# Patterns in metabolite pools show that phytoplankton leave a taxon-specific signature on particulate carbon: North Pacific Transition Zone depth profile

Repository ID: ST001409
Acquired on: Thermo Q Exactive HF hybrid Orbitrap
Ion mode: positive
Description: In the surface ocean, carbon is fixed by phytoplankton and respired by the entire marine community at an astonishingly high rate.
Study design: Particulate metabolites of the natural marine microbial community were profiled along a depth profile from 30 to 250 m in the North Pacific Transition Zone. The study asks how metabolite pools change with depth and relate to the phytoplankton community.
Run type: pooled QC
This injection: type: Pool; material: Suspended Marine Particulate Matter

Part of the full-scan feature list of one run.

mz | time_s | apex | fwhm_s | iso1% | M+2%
138.066 | 380 | 1.2e5 | 122 | - | -
166.117 | 380 | 4.2e4 | 40 | - | -
203.129 | 380 | 3.3e4 | 13 | - | -
247.167 | 381 | 1.4e5 | 295 | - | -
313.176 | 381 | 1.4e5 | 344 | - | -
142.086 | 381 | 1.1e5 | 260 | - | -
137.071 | 381 | 7.9e4 | 158 | - | -
93.045 | 381 | 3.8e4 | 88 | - | -
256.264 | 381 | 3.3e4 | 25 | - | -
168.088 | 381 | 3.2e4 | 19 | - | -
97.065 | 381 | 3.2e4 | 44 | - | -
100.059 | 382 | 4.6e4 | 212 | - | -
167.082 | 383 | 5.9e4 | 191 | - | -
161.096 | 383 | 4.0e4 | 32 | - | -
193.144 | 383 | 3.9e4 | 57 | - | -
311.020 | 383 | 3.6e4 | 23 | - | -
166.050 | 383 | 3.6e4 | 9 | - | -
299.161 | 383 | 3.6e4 | 43 | - | -
156.113 | 383 | 3.4e4 | 31 | - | -
89.108 | 383 | 3.3e4 | 68 | - | -
210.160 | 384 | 1.4e5 | 289 | - | -
253.060 | 384 | 3.3e4 | 32 | - | -
155.082 | 385 | 1.4e5 | 28 | - | -
148.039 | 385 | 4.1e4 | 23 | - | -
354.052 | 385 | 3.0e4 | 6 | - | -
220.133 | 385 | 3.0e4 | 22 | - | -
165.077 | 386 | 1.1e5 | 26 | - | -
135.067 | 386 | 7.9e4 | 263 | - | -
242.223 | 386 | 5.6e4 | 100 | - | -
256.166 | 386 | 5.0e4 | 282 | - | -
190.050 | 386 | 4.4e4 | 135 | - | -
166.109 | 386 | 4.1e4 | 52 | - | -
176.093 | 386 | 3.6e4 | 24 | - | -
244.133 | 386 | 3.3e4 | 15 | - | -
398.994 | 386 | 3.2e4 | 33 | - | -
259.255 | 388 | 4.9e4 | 110 | - | -
204.113 | 388 | 4.6e4 | 145 | - | -
234.912 | 388 | 3.7e4 | 36 | - | -
240.171 | 388 | 3.6e4 | 50 | - | -
100.051 | 388 | 3.4e4 | 60 | - | -
161.082 | 388 | 3.3e4 | 37 | - | -
261.121 | 388 | 3.1e4 | 18 | - | -
196.145 | 389 | 4.2e4 | 259 | - | -
353.353 | 389 | 3.0e4 | 11 | - | -
115.095 | 389 | 3.1e4 | 7 | - | -
242.284 | 390 | 3.4e4 | 13 | - | -
211.108 | 390 | 3.0e4 | 11 | - | -
193.002 | 391 | 3.2e4 | 16 | - | -
144.077 | 391 | 3.0e4 | 21 | - | -
101.060 | 392 | 3.8e4 | 19 | - | -
177.077 | 394 | 4.7e4 | 135 | - | -
112.059 | 394 | 4.3e4 | 8 | - | -
188.118 | 394 | 3.9e4 | 5 | - | -
184.108 | 394 | 3.8e4 | 64 | - | -
228.098 | 395 | 2.0e5 | 18 | - | -
394.189 | 396 | 3.9e4 | 59 | - | -
194.093 | 396 | 3.8e4 | 67 | - | -
336.147 | 396 | 3.1e4 | 5 | - | -
230.103 | 396 | 3.1e4 | 29 | - | -
159.028 | 397 | 1.3e5 | 23 | - | -
76.041 | 399 | 4.9e4 | 22 | - | -
352.047 | 399 | 4.9e4 | 27 | - | -
350.612 | 399 | 4.1e4 | 12 | - | -
238.107 | 400 | 1.1e5 | 25 | - | -
250.080 | 400 | 6.4e4 | 18 | - | -
85.051 | 400 | 4.0e4 | 12 | - | -
456.155 | 400 | 3.8e4 | 9 | - | -
192.088 | 400 | 3.2e4 | 11 | - | -
225.123 | 400 | 3.1e4 | 9 | - | -
274.274 | 400 | 3.0e4 | 5 | - | -
208.119 | 400 | 3.0e4 | 9 | - | -
198.099 | 400 | 1.0e5 | 24 | - | -
461.168 | 400 | 6.5e4 | 18 | - | -
445.274 | 400 | 5.3e4 | 143 | - | -
285.181 | 400 | 3.7e4 | 24 | - | -
77.082 | 402 | 9.7e4 | 10 | - | -
296.053 | 402 | 4.3e4 | 5 | - | -
220.119 | 402 | 3.8e4 | 7 | - | -
439.186 | 402 | 3.7e4 | 8 | - | -
506.039 | 402 | 3.0e4 | 11 | - | -
256.300 | 403 | 4.9e4 | 183 | - | -
93.045 | 403 | 4.5e4 | 17 | - | -
288.144 | 403 | 4.3e4 | 135 | - | -
226.108 | 403 | 3.8e4 | 52 | - | -
423.121 | 403 | 3.2e4 | 9 | - | -
242.284 | 404 | 3.5e4 | 12 | - | -
161.082 | 404 | 3.4e4 | 13 | - | -
120.091 | 404 | 3.3e4 | 6 | - | -
139.098 | 405 | 5.9e4 | 125 | - | -
294.968 | 405 | 5.9e4 | 22 | - | -
578.274 | 405 | 3.9e4 | 13 | - | -
261.121 | 405 | 3.9e4 | 8 | - | -
245.150 | 405 | 3.6e4 | 30 | - | -
193.144 | 405 | 3.4e4 | 5 | - | -
167.101 | 405 | 3.3e4 | 9 | - | -
203.129 | 405 | 3.3e4 | 4 | - | -
350.612 | 405 | 3.2e4 | 8 | - | -
403.594 | 406 | 4.0e4 | 11 | - | -
430.008 | 406 | 3.5e4 | 5 | - | -
76.125 | 407 | 7.4e4 | 22 | - | -
212.139 | 408 | 1.3e5 | 32 | - | -
219.170 | 408 | 1.0e5 | 14 | - | -
124.041 | 408 | 9.9e4 | 36 | - | -
195.081 | 408 | 9.3e4 | 35 | - | -
76.111 | 408 | 8.9e4 | 18 | - | -
76.028 | 408 | 7.6e4 | 5 | - | -
271.953 | 408 | 6.4e4 | 12 | - | -
356.889 | 408 | 5.1e4 | 12 | - | -
166.109 | 408 | 4.8e4 | 5 | - | -
154.086 | 408 | 4.1e4 | 47 | - | -
183.113 | 408 | 3.7e4 | 38 | - | -
301.140 | 409 | 9.5e4 | 22 | - | -
207.170 | 409 | 9.4e4 | 12 | - | -
76.126 | 409 | 7.1e4 | 13 | - | -
413.410 | 410 | 3.2e4 | 8 | - | -
165.062 | 410 | 3.2e4 | 7 | - | -
84.058 | 411 | 7.3e4 | 37 | - | -
227.526 | 411 | 5.4e4 | 47 | - | -
413.161 | 411 | 4.1e4 | 16 | - | -
160.087 | 411 | 3.3e4 | 9 | - | -
414.989 | 412 | 1.4e5 | 35 | - | -
416.987 | 412 | 6.4e4 | 30 | - | -
296.966 | 412 | 5.5e4 | 16 | - | -
578.990 | 412 | 4.6e4 | 14 | - | -
76.014 | 412 | 4.4e4 | 14 | - | -
94.546 | 412 | 3.7e4 | 21 | - | -
551.980 | 412 | 3.7e4 | 6 | - | -
269.955 | 413 | 2.0e5 | 19 | - | -
206.035 | 413 | 1.6e5 | 14 | - | -
431.003 | 413 | 1.5e5 | 22 | - | -
492.056 | 413 | 1.5e5 | 13 | - | -
117.103 | 413 | 1.5e5 | 20 | - | -
465.045 | 413 | 1.0e5 | 16 | - | -
152.141 | 413 | 9.8e4 | 10 | - | -
467.148 | 413 | 9.8e4 | 98 | - | -
713.027 | 413 | 9.1e4 | 14 | - | -
519.936 | 413 | 7.9e4 | 17 | - | -
715.025 | 413 | 5.9e4 | 11 | - | -
168.150 | 413 | 5.1e4 | 23 | - | -
522.416 | 413 | 5.1e4 | 19 | - | -
580.988 | 413 | 3.8e4 | 6 | - | -
89.035 | 413 | 3.1e4 | 20 | - | -
150.092 | 413 | 3.1e4 | 12 | - | -
463.047 | 414 | 2.0e5 | 15 | - | -
181.022 | 414 | 1.8e5 | 17 | - | -
517.938 | 414 | 9.9e4 | 22 | - | -
213.066 | 414 | 8.5e4 | 12 | - | -
164.093 | 414 | 5.1e4 | 12 | - | -
358.888 | 414 | 5.1e4 | 20 | - | -
384.109 | 414 | 3.6e4 | 14 | - | -
106.053 | 414 | 3.4e4 | 7 | - | -
215.064 | 414 | 3.3e4 | 8 | - | -
225.207 | 415 | 1.9e5 | 173 | - | -
193.155 | 415 | 1.6e5 | 17 | - | -
127.073 | 415 | 9.9e4 | 15 | - | -
329.280 | 415 | 5.4e4 | 72 | - | -
133.076 | 415 | 4.0e4 | 8 | - | -
303.997 | 415 | 3.8e4 | 16 | - | -
193.002 | 415 | 3.3e4 | 10 | - | -
208.033 | 416 | 7.0e4 | 21 | - | -
498.147 | 416 | 4.9e4 | 32 | - | -
259.255 | 416 | 4.6e4 | 17 | - | -
387.978 | 416 | 4.4e4 | 18 | - | -
169.108 | 416 | 4.3e4 | 26 | - | -
472.894 | 416 | 4.2e4 | 23 | - | -
301.176 | 416 | 3.7e4 | 6 | - | -
506.040 | 416 | 3.1e4 | 14 | - | -
165.139 | 417 | 3.1e4 | 5 | - | -
253.060 | 417 | 3.0e4 | 10 | - | -
444.271 | 418 | 2.0e5 | 220 | - | -
167.118 | 418 | 3.5e4 | 22 | - | -
191.129 | 418 | 3.3e4 | 6 | - | -
406.203 | 418 | 3.2e4 | 20 | - | -
323.138 | 418 | 9.7e4 | 12 | - | -
181.097 | 418 | 5.8e4 | 95 | - | -
277.199 | 418 | 5.4e4 | 29 | - | -
182.093 | 418 | 5.1e4 | 25 | - | -
166.109 | 418 | 4.0e4 | 15 | - | -
142.123 | 418 | 4.0e4 | 32 | - | -
150.078 | 418 | 3.6e4 | 16 | - | -
218.103 | 418 | 3.4e4 | 9 | - | -
234.912 | 418 | 3.3e4 | 5 | - | -
218.129 | 418 | 3.1e4 | 16 | - | -
163.087 | 419 | 5.0e4 | 179 | - | -
211.108 | 419 | 3.8e4 | 16 | - | -
274.274 | 419 | 3.4e4 | 7 | - | -
64.065 | 419 | 3.2e4 | 34 | - | -
134.033 | 420 | 1.5e5 | 11 | - | -
345.120 | 420 | 1.2e5 | 14 | - | -
94.546 | 420 | 3.7e4 | 8 | - | -
223.094 | 421 | 8.3e4 | 8 | - | -
113.048 | 421 | 6.1e4 | 12 | - | -
110.080 | 421 | 5.3e4 | 68 | - | -
128.107 | 421 | 5.2e4 | 13 | - | -
245.150 | 421 | 4.7e4 | 23 | - | -
193.144 | 421 | 4.0e4 | 10 | - | -
214.119 | 421 | 3.8e4 | 10 | - | -
206.129 | 421 | 3.4e4 | 8 | - | -
194.093 | 421 | 3.4e4 | 20 | - | -
107.090 | 422 | 6.1e4 | 22 | - | -
